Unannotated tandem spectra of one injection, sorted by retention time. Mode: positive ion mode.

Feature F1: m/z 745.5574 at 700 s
{"mzs": [431.321, 487.370, 503.332, 577.444, 578.447, 615.423, 643.465, 677.537, 727.540, 745.558],
 "intensities": [106, 92, 179, 999, 370, 154, 91, 209, 130, 435]}

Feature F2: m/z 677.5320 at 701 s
{"mzs": [293.209, 295.223, 321.242, 355.284, 383.317, 421.291, 587.465, 589.479, 675.517, 677.531],
 "intensities": [77, 50, 83, 57, 64, 54, 86, 45, 999, 931]}

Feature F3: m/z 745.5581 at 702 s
{"mzs": [293.177, 327.255, 439.375, 490.325, 503.333, 577.443, 578.448, 615.428, 657.474, 745.555],
 "intensities": [57, 74, 56, 90, 78, 999, 334, 129, 67, 260]}

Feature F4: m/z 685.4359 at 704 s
{"mzs": [685.435],
 "intensities": [999]}

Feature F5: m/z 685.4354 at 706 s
{"mzs": [685.436],
 "intensities": [999]}

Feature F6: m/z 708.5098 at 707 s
{"mzs": [439.206, 495.268, 496.270, 551.329, 552.333, 607.391, 608.396, 609.397, 663.454, 664.460],
 "intensities": [105, 587, 165, 999, 221, 863, 355, 112, 891, 395]}

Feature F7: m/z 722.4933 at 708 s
{"mzs": [495.269, 496.267, 551.330, 552.333, 607.391, 608.395, 663.450, 664.458, 685.436, 686.440],
 "intensities": [237, 78, 231, 102, 224, 101, 147, 109, 999, 265]}

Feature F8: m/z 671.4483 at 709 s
{"mzs": [293.210, 299.226, 381.300, 383.316, 493.424, 587.463, 603.458, 604.460, 605.458],
 "intensities": [71, 109, 75, 63, 64, 47, 999, 463, 75]}

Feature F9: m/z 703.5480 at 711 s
{"mzs": [293.210, 319.225, 321.243, 383.318, 445.289, 447.309, 613.477, 615.497, 701.534, 703.548],
 "intensities": [43, 59, 58, 41, 39, 69, 57, 49, 738, 999]}

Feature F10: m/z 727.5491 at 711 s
{"mzs": [319.222, 321.240, 409.334, 445.294, 447.306, 639.494, 685.436, 686.437, 687.443, 727.547],
 "intensities": [206, 49, 63, 92, 53, 74, 996, 342, 106, 999]}

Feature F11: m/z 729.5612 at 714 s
{"mzs": [319.225, 321.242, 409.331, 445.295, 639.502, 685.438, 686.439, 687.437, 727.547, 729.562],
 "intensities": [98, 72, 68, 45, 69, 453, 310, 73, 548, 999]}

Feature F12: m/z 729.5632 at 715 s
{"mzs": [319.222, 409.338, 445.296, 447.308, 641.513, 685.436, 686.436, 687.446, 727.549, 729.563],
 "intensities": [68, 63, 47, 58, 47, 380, 290, 111, 481, 999]}

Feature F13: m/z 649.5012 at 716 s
{"mzs": [155.068, 299.220, 393.258, 421.290, 449.331, 495.440, 517.423, 518.428, 647.490, 649.500],
 "intensities": [63, 31, 53, 47, 39, 152, 112, 37, 36, 999]}

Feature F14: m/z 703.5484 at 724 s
{"mzs": [293.210, 319.222, 321.239, 383.316, 411.346, 475.342, 587.459, 588.471, 701.536, 703.549],
 "intensities": [50, 40, 152, 62, 43, 66, 74, 42, 225, 999]}

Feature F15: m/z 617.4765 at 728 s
{"mzs": [393.971, 395.320, 478.000, 507.445, 508.452, 540.006, 615.493, 615.579, 617.474],
 "intensities": [101, 70, 131, 123, 85, 270, 143, 389, 999]}

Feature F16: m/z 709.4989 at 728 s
{"mzs": [411.343, 590.480, 641.513, 642.518, 643.533, 705.563, 706.151, 706.566, 707.568],
 "intensities": [56, 54, 999, 356, 105, 73, 78, 764, 222]}

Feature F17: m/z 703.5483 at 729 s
{"mzs": [293.211, 321.240, 322.244, 383.317, 447.307, 587.462, 615.498, 616.498, 701.529, 703.547],
 "intensities": [40, 147, 30, 34, 73, 43, 52, 24, 44, 999]}

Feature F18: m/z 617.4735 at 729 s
{"mzs": [331.950, 413.973, 455.986, 507.442, 540.007, 558.017, 615.454, 615.501, 615.584, 617.476],
 "intensities": [117, 117, 123, 123, 577, 215, 172, 229, 520, 999]}

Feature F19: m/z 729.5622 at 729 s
{"mzs": [293.208, 321.239, 409.338, 447.313, 613.486, 641.510, 685.434, 686.444, 727.547, 729.563],
 "intensities": [51, 96, 25, 63, 29, 51, 184, 102, 80, 999]}

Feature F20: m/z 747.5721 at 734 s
{"mzs": [209.079, 281.100, 411.346, 433.331, 577.479, 617.441, 618.445, 619.449, 744.580, 747.576],
 "intensities": [120, 147, 123, 171, 152, 999, 459, 117, 255, 489]}

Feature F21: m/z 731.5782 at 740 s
{"mzs": [319.225, 321.243, 409.334, 411.350, 447.310, 613.486, 641.516, 643.525, 729.566, 731.578],
 "intensities": [96, 114, 80, 45, 57, 53, 64, 50, 999, 906]}

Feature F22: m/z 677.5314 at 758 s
{"mzs": [155.069, 327.252, 355.282, 421.291, 449.326, 523.472, 524.480, 545.460, 675.521, 677.531],
 "intensities": [87, 65, 47, 67, 40, 142, 94, 106, 96, 999]}

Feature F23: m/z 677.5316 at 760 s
{"mzs": [155.070, 327.254, 421.290, 449.327, 523.469, 524.474, 545.450, 573.483, 675.519, 677.531],
 "intensities": [144, 84, 115, 66, 166, 81, 118, 57, 219, 999]}

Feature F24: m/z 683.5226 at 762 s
{"mzs": [383.313, 384.321, 405.303, 427.282, 573.490, 595.469, 617.509, 618.519, 619.486, 683.520],
 "intensities": [101, 40, 58, 64, 106, 57, 179, 81, 71, 999]}

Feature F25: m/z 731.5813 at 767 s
{"mzs": [293.209, 321.243, 322.254, 379.284, 411.343, 453.352, 475.338, 615.494, 729.562, 731.577],
 "intensities": [35, 128, 35, 23, 24, 33, 73, 73, 143, 999]}

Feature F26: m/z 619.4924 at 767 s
{"mzs": [369.298, 415.978, 476.002, 477.989, 540.004, 558.016, 616.579, 617.516, 619.487],
 "intensities": [108, 119, 231, 273, 465, 297, 140, 516, 999]}

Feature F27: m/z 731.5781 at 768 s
{"mzs": [293.206, 294.210, 321.243, 411.352, 475.341, 587.459, 615.479, 643.528, 729.556, 731.580],
 "intensities": [37, 27, 130, 59, 43, 30, 37, 28, 111, 999]}

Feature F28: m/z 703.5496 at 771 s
{"mzs": [355.279, 421.287, 447.319, 577.520, 599.500, 619.495, 701.540, 703.552],
 "intensities": [65, 76, 55, 129, 93, 84, 54, 999]}

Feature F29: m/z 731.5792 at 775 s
{"mzs": [321.239, 323.256, 411.348, 412.353, 475.339, 476.346, 477.356, 615.494, 729.561, 731.579],
 "intensities": [134, 45, 76, 28, 53, 29, 28, 60, 115, 999]}

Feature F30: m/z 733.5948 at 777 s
{"mzs": [321.239, 323.253, 411.347, 475.342, 477.354, 615.494, 617.510, 730.566, 731.581, 733.595],
 "intensities": [63, 53, 60, 46, 64, 35, 50, 49, 705, 999]}

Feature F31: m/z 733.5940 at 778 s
{"mzs": [321.242, 323.256, 411.345, 447.307, 475.342, 477.358, 617.507, 730.576, 731.579, 733.594],
 "intensities": [87, 83, 44, 31, 39, 46, 46, 30, 504, 999]}

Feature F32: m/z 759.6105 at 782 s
{"mzs": [120.966, 319.226, 321.240, 323.255, 437.360, 615.501, 641.513, 643.526, 757.592, 759.612],
 "intensities": [41, 43, 93, 51, 33, 27, 38, 35, 709, 999]}

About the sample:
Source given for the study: food metagenome
Instrument: maXis
Material: food
Extract: ethanol-water
Method: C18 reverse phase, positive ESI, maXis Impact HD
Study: GFOP - Food - Plate1-26;28
Tags: Food, Global FoodOmics, GFOP, Beverage
